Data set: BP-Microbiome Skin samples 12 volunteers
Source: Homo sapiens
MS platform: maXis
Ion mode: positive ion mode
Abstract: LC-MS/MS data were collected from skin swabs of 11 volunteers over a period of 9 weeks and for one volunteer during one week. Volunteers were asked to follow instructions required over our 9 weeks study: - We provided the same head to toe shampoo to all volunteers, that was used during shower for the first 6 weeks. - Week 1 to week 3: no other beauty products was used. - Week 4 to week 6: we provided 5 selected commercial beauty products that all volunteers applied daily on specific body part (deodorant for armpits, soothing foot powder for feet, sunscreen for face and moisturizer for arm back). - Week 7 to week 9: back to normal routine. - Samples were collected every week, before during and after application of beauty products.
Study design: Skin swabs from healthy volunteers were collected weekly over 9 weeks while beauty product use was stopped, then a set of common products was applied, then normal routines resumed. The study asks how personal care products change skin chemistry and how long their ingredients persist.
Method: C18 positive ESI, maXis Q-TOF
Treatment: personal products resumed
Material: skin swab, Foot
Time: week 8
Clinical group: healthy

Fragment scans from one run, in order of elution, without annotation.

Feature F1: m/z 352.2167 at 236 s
m/z,intensidad
137.066,259
149.140,463
155.103,367
167.106,367
185.115,367
211.130,421
213.127,211
225.142,337
270.117,331
277.138,331
281.113,205
297.045,331
298.204,283
299.200,199
315.075,229
319.146,271
321.712,247
334.203,325
335.200,271
338.136,259
350.202,235
352.216,999

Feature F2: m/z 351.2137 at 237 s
m/z,intensidad
93.067,194
144.104,155
149.093,163
149.130,166
157.104,188
171.061,141
174.153,141
175.114,136
193.117,158
199.071,194
209.075,136
216.077,183
229.147,136
231.002,172
245.140,138
274.025,166
275.033,127
304.158,141
311.023,158
349.194,149
349.214,127
351.212,999

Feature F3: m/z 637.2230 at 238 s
m/z,intensidad
104.111,236
105.072,253
110.097,311
133.063,207
211.130,236
227.106,216
298.111,253
299.148,261
328.122,253
341.236,290
345.143,290
385.007,228
390.161,232
410.130,232
497.153,303
503.146,394
521.254,220
539.304,236
554.833,249
575.299,274
582.665,216
637.227,999

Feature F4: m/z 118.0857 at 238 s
m/z,intensidad
116.963,190
117.069,230
118.087,999

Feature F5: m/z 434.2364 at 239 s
m/z,intensidad
93.067,530
102.094,500
137.064,530
151.110,500
157.084,489
179.104,489
189.119,540
195.138,652
197.124,560
205.122,662
206.125,652
213.104,999
233.110,489
241.139,622
245.137,520
322.122,489
326.084,560
354.150,581
399.204,591
399.276,652
417.250,520
419.120,581

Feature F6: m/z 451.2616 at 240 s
m/z,intensidad
102.068,697
149.057,504
157.082,403
164.079,487
183.127,470
194.054,411
221.089,453
224.105,537
257.126,470
262.146,479
282.197,445
309.203,420
317.075,428
323.186,420
347.062,554
358.130,588
392.217,462
393.217,437
414.254,453
433.262,428
449.206,453
451.264,999

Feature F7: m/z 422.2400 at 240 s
m/z,intensidad
97.038,419
154.059,405
168.081,426
188.097,342
199.094,321
215.132,454
217.140,461
227.124,999
228.131,335
229.135,538
243.125,398
245.134,335
250.033,328
251.087,349
303.140,510
306.176,328
319.174,314
369.199,447
370.220,377
385.215,412
387.198,839
389.211,475

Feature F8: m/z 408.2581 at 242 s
m/z,intensidad
99.078,321
111.082,335
119.090,489
125.093,384
133.099,363
143.108,419
149.095,461
167.072,475
179.069,335
245.136,622
247.093,328
265.138,384
269.200,433
288.109,398
311.202,328
315.075,384
373.225,999
374.222,482
379.112,363
387.120,496
392.194,419
392.239,447

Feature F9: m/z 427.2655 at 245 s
m/z,intensidad
112.087,186
165.100,256
190.137,228
239.109,175
246.072,238
248.134,161
249.150,217
317.089,200
320.162,186
325.222,193
328.144,273
337.212,168
359.218,210
367.162,161
375.251,161
377.253,182
393.224,280
405.801,193
415.688,196
425.245,203
425.292,165
427.262,999

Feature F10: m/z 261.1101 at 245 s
m/z,intensidad
99.080,784
113.060,734
119.086,468
149.132,443
165.094,734
175.075,822
189.113,848
199.057,531
207.131,721
210.160,481
213.185,999
224.942,468
227.162,695
227.189,708
244.932,607

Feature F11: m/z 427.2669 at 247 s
m/z,intensidad
103.075,221
109.102,268
121.101,225
139.035,242
143.115,319
155.102,238
165.087,259
167.112,336
209.113,234
221.112,259
324.144,289
327.712,238
345.128,272
375.240,221
377.237,242
393.273,230
395.207,319
409.211,225
411.192,302
412.202,255
425.248,497
427.266,999

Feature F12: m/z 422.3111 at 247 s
m/z,intensidad
99.082,771
115.079,482
123.038,482
149.059,500
154.072,517
173.115,500
174.064,543
182.942,473
209.087,754
225.118,561
229.142,824
230.150,666
253.141,535
263.112,596
269.171,692
305.203,517
308.162,552
338.121,482
369.269,999
370.993,543
388.106,622
393.092,657

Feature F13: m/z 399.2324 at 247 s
m/z,intensidad
99.046,533
119.084,542
139.080,500
153.091,449
183.117,754
187.038,559
215.018,500
239.001,466
239.139,466
243.205,533
266.149,466
283.143,423
296.154,432
305.178,457
337.157,423
340.182,440
352.905,432
365.210,500
367.240,652
383.160,449
383.193,423
399.236,999

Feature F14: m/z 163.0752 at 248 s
m/z,intensidad
105.034,999
107.862,149
114.955,188
127.096,196
145.103,448
163.073,875

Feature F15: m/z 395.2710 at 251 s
m/z,intensidad
118.087,999
119.084,201
125.093,174
133.100,188
137.015,164
141.049,188
153.123,171
167.106,178
175.117,148
183.101,184
207.111,164
209.118,241
217.175,218
220.147,194
227.139,158
247.096,168
261.178,171
317.252,218
339.212,184
341.244,137
350.221,191
359.139,171

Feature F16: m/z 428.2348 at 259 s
m/z,intensidad
85.073,425
99.044,362
123.083,368
153.098,406
178.054,375
181.049,449
193.117,399
193.819,337
200.158,331
211.096,605
239.069,350
263.109,362
267.175,406
293.121,437
310.084,343
313.158,431
363.227,437
395.278,768
409.224,350
410.267,375
425.210,343
428.232,999

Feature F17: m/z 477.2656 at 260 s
m/z,intensidad
119.086,417
129.053,500
134.080,349
134.097,349
147.119,424
167.072,356
175.096,404
179.104,363
193.015,540
218.195,349
221.115,383
228.128,417
245.138,999
251.169,404
285.105,370
319.153,390
359.248,637
428.170,363
439.224,404
439.274,445
444.271,417
475.258,390

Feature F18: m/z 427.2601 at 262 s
m/z,intensidad
99.046,311
101.058,295
114.111,355
125.095,322
163.126,399
187.109,306
209.150,317
226.094,344
231.168,344
268.160,322
271.167,284
285.130,317
294.184,459
307.154,349
375.209,289
377.264,339
392.240,279
395.243,442
395.294,453
411.262,317
425.207,486
425.258,999

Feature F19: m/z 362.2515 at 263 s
m/z,intensidad
99.084,271
121.095,361
131.025,324
144.109,260
147.127,330
151.076,324
151.098,303
159.089,324
163.077,999
163.100,361
164.078,542
167.070,271
173.061,282
186.080,303
197.121,335
207.137,718
262.316,276
263.122,308
265.180,255
275.198,276
291.238,276
323.161,308

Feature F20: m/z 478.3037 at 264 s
m/z,intensidad
101.062,603
122.042,623
146.089,633
147.047,574
155.105,524
165.089,524
178.123,564
192.110,574
193.084,623
207.111,534
209.153,702
229.048,584
233.076,584
243.146,722
249.087,603
303.046,702
307.116,603
321.163,564
329.174,524
427.517,771
443.261,999
475.325,584

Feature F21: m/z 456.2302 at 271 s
m/z,intensidad
95.051,468
100.046,549
133.099,486
140.069,414
162.089,549
183.063,387
211.089,414
235.074,414
246.169,405
283.066,441
293.158,441
295.187,612
296.168,396
352.128,441
365.279,513
404.225,540
404.257,396
419.274,414
421.182,423
441.255,504
454.304,396
456.228,999

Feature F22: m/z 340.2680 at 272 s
m/z,intensidad
101.058,376
108.087,425
109.067,340
143.106,354
163.073,347
167.147,460
175.072,326
179.104,298
207.074,369
213.110,468
227.115,361
229.142,574
230.157,659
239.146,376
260.937,432
275.056,496
277.088,262
304.165,390
305.227,404
322.946,248
323.238,999
331.704,333

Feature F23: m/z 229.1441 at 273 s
m/z,intensidad
95.082,346
110.101,425
113.060,417
119.080,197
133.106,330
148.081,417
187.003,488
193.156,999
205.099,425
211.095,417
211.127,322
229.144,291

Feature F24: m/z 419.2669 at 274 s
m/z,intensidad
83.048,426
113.094,611
161.131,555
171.101,555
193.161,444
209.150,611
225.052,518
231.159,481
245.128,426
247.140,453
263.083,444
265.183,509
316.163,426
339.105,527
357.152,435
385.242,490
387.235,934
387.276,574
397.277,481
402.257,583
417.136,435
419.266,999

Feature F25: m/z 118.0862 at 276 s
m/z,intensidad
113.962,144
118.086,999

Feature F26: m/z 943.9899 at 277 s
m/z,intensidad
112.045,535
161.078,352
162.104,359
171.089,619
207.108,535
249.131,401
259.164,345
283.100,345
330.203,429
337.062,387
363.121,408
371.142,352
375.174,436
386.131,387
404.153,359
519.178,394
678.698,443
736.123,387
798.180,598
858.403,401
939.375,366
943.995,999

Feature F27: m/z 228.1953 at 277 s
m/z,intensidad
92.979,205
95.047,410
97.066,427
108.052,572
114.087,316
119.082,461
123.074,341
127.114,563
128.115,538
149.093,350
149.137,290
150.064,504
152.116,435
158.963,418
168.915,273
180.020,324
191.147,367
193.122,470
209.085,367
210.152,418
211.104,999
212.136,376

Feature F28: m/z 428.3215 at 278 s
m/z,intensidad
89.057,236
129.123,198
133.089,329
139.080,215
151.116,212
165.128,229
177.114,205
181.126,215
184.076,222
207.142,246
217.178,342
265.132,198
316.124,202
323.242,205
355.123,236
371.193,205
393.255,236
396.283,209
411.297,999
411.367,236
412.293,250
428.322,640

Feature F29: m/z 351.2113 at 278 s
m/z,intensidad
109.029,319
113.096,379
127.149,307
151.076,397
153.094,313
169.085,277
173.116,397
187.144,307
189.053,283
197.085,331
215.161,301
223.795,247
295.160,259
315.220,451
316.216,301
332.233,349
335.181,277
335.211,289
345.184,373
349.183,259
349.262,295
351.215,999

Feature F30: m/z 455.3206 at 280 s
m/z,intensidad
95.084,570
119.088,456
140.083,491
141.094,526
160.990,447
185.129,438
203.065,491
206.142,412
213.113,535
217.160,438
217.181,482
227.130,999
233.158,473
255.205,421
265.225,464
291.150,561
327.111,614
375.841,403
395.100,456
413.139,412
439.228,666
455.324,464

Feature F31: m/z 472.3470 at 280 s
m/z,intensidad
111.082,205
114.060,222
133.082,238
140.071,306
155.102,266
217.180,210
218.189,218
250.149,246
251.165,238
253.141,266
288.912,214
319.103,270
323.054,274
361.165,214
409.208,246
419.274,210
435.242,230
455.326,729
456.324,556
456.387,226
457.326,274
472.344,999

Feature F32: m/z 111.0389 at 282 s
m/z,intensidad
87.002,894
88.022,789
98.026,999
99.883,644
109.019,723

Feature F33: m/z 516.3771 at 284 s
m/z,intensidad
79.894,404
118.082,397
125.060,426
133.082,551
133.104,411
181.086,470
193.122,433
239.007,521
242.010,470
268.170,529
268.909,382
299.245,389
309.182,411
311.128,448
377.193,808
420.236,389
461.288,639
475.710,389
501.271,492
513.234,485
514.184,426
516.375,999

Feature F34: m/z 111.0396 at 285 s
m/z,intensidad
79.017,456
80.016,142
88.023,999
96.014,590
97.030,684
99.012,448
105.952,275

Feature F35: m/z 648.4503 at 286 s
m/z,intensidad
89.065,367
127.111,282
130.101,303
133.081,377
143.115,313
155.105,356
178.108,266
185.086,313
213.168,340
245.848,303
347.185,276
375.013,330
422.844,282
473.173,255
484.282,260
535.240,287
589.349,298
608.022,276
611.365,287
613.352,356
646.008,260
648.455,999

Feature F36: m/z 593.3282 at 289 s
m/z,intensidad
193.048,999
228.137,621
250.165,707
256.171,597
272.803,573
280.197,707
292.196,755
337.113,841
351.260,597
358.164,597
378.184,609
386.221,670
425.124,683
435.126,597
440.275,975
462.253,683
489.115,573
504.155,573
506.107,597
537.353,573
539.341,719
591.393,573

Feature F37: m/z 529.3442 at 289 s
m/z,intensidad
85.068,935
151.108,807
155.070,679
161.093,679
170.115,756
183.138,999
201.166,832
205.127,692
217.125,768
227.160,679
235.132,768
245.137,820
283.156,794
293.223,717
320.180,858
340.127,756
443.132,717
455.224,756
477.305,897
511.268,832
519.010,692
527.331,999

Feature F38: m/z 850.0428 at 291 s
m/z,intensidad
163.073,307
173.134,301
209.084,257
220.964,407
225.037,312
249.166,318
265.138,368
323.077,285
346.981,374
349.199,385
367.014,273
409.254,273
411.939,301
437.202,352
453.271,279
566.947,301
584.279,318
627.349,273
675.959,273
808.005,999
809.005,324
850.045,380

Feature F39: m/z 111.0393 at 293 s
m/z,intensidad
74.975,487
79.017,495
87.924,128
97.031,717
99.012,999

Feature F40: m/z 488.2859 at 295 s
m/z,intensidad
105.072,251
109.065,325
119.084,330
125.096,271
143.111,241
147.117,266
227.128,295
245.134,428
245.156,344
259.167,310
271.098,261
289.125,300
292.179,266
333.176,305
366.858,354
375.067,295
402.891,251
408.252,261
453.251,999
455.249,428
460.268,325
463.216,271

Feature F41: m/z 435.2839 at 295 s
m/z,intensidad
107.951,274
107.965,269
122.044,291
123.113,368
125.096,291
139.050,351
167.072,313
182.107,307
213.081,313
232.927,274
241.930,379
267.061,324
285.160,258
293.182,263
307.147,280
313.000,373
327.136,307
331.230,329
372.154,434
401.372,269
433.252,521
435.286,999

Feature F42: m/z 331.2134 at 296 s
m/z,intensidad
85.101,343
105.033,239
136.007,250
143.108,172
149.061,999
165.128,250
166.913,177
189.107,219
201.068,203
206.116,229
209.113,255
233.264,302
237.155,187
262.065,224
263.832,187
277.190,208
277.230,213
289.017,224
289.924,281
296.195,224
312.206,260
329.135,187

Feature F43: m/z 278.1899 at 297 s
m/z,intensidad
105.070,590
121.101,481
149.027,536
155.085,500
177.125,518
190.093,418
203.111,345
220.923,400
232.167,427
233.132,481
234.124,409
236.011,227
261.178,209
278.186,999

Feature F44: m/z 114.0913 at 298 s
m/z,intensidad
113.892,313
114.093,999

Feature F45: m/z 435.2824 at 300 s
m/z,intensidad
111.075,258
124.039,289
139.051,757
175.143,273
181.049,247
187.147,273
203.982,258
221.112,284
227.124,231
229.141,363
237.152,400
263.164,263
301.156,263
305.085,258
309.164,342
334.898,237
380.263,258
391.175,237
403.282,305
433.105,247
433.253,463
435.284,999

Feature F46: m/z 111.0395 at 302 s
m/z,intensidad
87.004,999
88.021,919
91.080,136
97.025,704
100.032,749
105.013,568
106.028,295
111.040,749

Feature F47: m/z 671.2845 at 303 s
m/z,intensidad
125.058,693
178.121,626
187.193,999
196.182,759
213.113,573
249.078,613
267.087,746
272.255,559
283.100,786
299.145,666
337.102,573
363.181,613
373.190,573
374.959,666
395.108,679
491.227,613
601.379,733
607.248,786
652.385,559
655.211,653
669.321,746
669.434,586

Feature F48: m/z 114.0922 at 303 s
m/z,intensidad
96.079,191
114.090,999

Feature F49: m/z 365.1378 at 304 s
m/z,intensidad
101.060,454
112.115,221
123.120,398
155.110,270
156.067,288
170.071,368
212.139,245
213.119,233
215.038,355
251.125,221
278.811,172
299.159,288
327.201,227
328.234,282
331.190,245
337.077,257
347.313,251
359.904,98
360.119,104
361.221,288
363.219,374
365.133,999

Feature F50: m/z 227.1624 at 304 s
m/z,intensidad
114.089,97
125.060,357
149.061,999
154.084,357
158.963,430
163.108,219
167.981,333
177.016,382
183.144,479
211.098,357
224.108,430
227.165,503

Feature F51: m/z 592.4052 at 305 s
m/z,intensidad
107.087,633
113.060,500
125.096,500
177.077,518
211.135,571
217.148,535
227.126,999
228.131,812
263.199,473
280.149,482
293.223,526
306.141,490
352.177,526
353.051,544
375.232,490
401.253,633
418.201,518
431.199,544
439.424,580
537.353,794
561.371,464
590.571,767

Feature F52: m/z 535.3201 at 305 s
m/z,intensidad
175.088,517
191.105,482
199.077,438
221.118,473
242.115,438
245.106,535
257.187,447
264.116,517
275.208,473
283.193,605
284.848,535
291.147,464
293.216,508
307.151,447
351.147,500
401.122,517
441.284,438
474.251,464
515.299,438
532.378,727
533.294,999
535.317,535

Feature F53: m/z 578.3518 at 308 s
m/z,intensidad
171.097,808
189.113,808
191.133,926
196.895,764
211.127,838
213.122,970
214.110,735
227.131,999
229.123,867
230.253,941
231.119,838
273.187,735
285.053,867
294.238,735
371.261,911
379.232,793
412.811,852
415.232,779
421.226,882
484.260,735
517.906,808
561.314,896

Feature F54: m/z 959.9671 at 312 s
m/z,intensidad
200.853,309
229.147,367
276.873,316
283.173,329
299.259,297
307.192,316
367.208,387
371.181,329
398.939,309
444.322,297
473.204,380
525.229,335
589.292,322
590.977,322
595.373,374
599.274,387
624.311,316
897.304,393
910.447,361
922.592,342
957.991,999
959.965,464

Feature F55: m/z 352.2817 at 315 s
m/z,intensidad
101.062,386
107.085,430
109.064,359
151.078,430
153.093,491
169.067,543
174.119,517
179.072,508
225.115,456
237.108,482
258.147,377
280.167,447
310.122,587
315.213,368
317.072,570
317.238,473
318.305,386
327.902,526
333.212,500
333.249,430
335.185,403
352.280,999

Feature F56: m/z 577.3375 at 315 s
m/z,intensidad
135.079,428
147.112,450
149.127,492
157.089,400
182.109,407
183.098,657
205.124,421
212.136,407
213.116,421
249.188,421
257.190,400
265.145,485
320.098,392
365.138,621
367.254,392
392.249,407
404.237,414
459.244,471
460.946,450
522.335,578
575.310,421
577.331,999

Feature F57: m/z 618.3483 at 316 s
m/z,intensidad
217.195,329
227.133,623
230.253,442
247.108,369
272.153,416
298.162,402
320.248,449
321.929,342
337.186,355
365.135,315
393.239,422
401.034,335
403.178,322
415.228,396
474.112,335
477.125,362
563.327,409
565.364,322
583.306,999
589.229,315
601.305,315
615.308,349

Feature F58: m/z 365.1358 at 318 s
m/z,intensidad
137.055,284
140.071,364
141.092,258
194.151,357
227.064,232
237.875,265
239.912,337
243.733,311
275.192,397
277.094,218
277.141,377
292.954,258
300.198,284
304.890,232
304.987,225
327.305,265
329.229,291
345.136,251
346.244,384
347.077,318
363.170,278
365.141,999

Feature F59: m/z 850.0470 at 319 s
m/z,intensidad
120.064,241
181.083,209
221.136,273
237.158,249
245.000,213
250.917,229
258.959,253
294.108,249
337.953,209
368.985,213
371.177,209
388.999,293
431.934,253
451.951,209
457.258,249
485.889,309
710.604,325
807.993,999
808.173,241
809.989,229
813.490,209
850.050,273

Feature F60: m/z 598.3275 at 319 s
m/z,intensidad
140.069,856
199.094,813
209.187,728
210.111,842
214.153,799
224.129,771
227.118,742
268.160,928
286.138,756
301.101,685
358.777,656
372.188,728
426.153,656
445.268,742
445.357,756
449.107,642
464.316,999
477.208,756
523.021,871
564.252,671
576.110,671
595.394,671

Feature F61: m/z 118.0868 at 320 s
m/z,intensidad
100.026,171
118.086,999

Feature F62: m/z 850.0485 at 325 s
m/z,intensidad
135.084,350
222.121,261
245.131,311
245.947,272
274.991,344
277.180,361
335.149,372
339.948,294
369.054,311
431.184,289
437.183,472
447.230,289
543.948,272
571.329,283
621.086,278
675.982,416
685.281,400
805.289,283
808.003,999
810.029,294
848.154,283
850.052,377

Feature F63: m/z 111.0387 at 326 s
m/z,intensidad
81.616,95
81.859,76
90.526,256
98.512,284
99.010,544
99.530,999
108.518,346
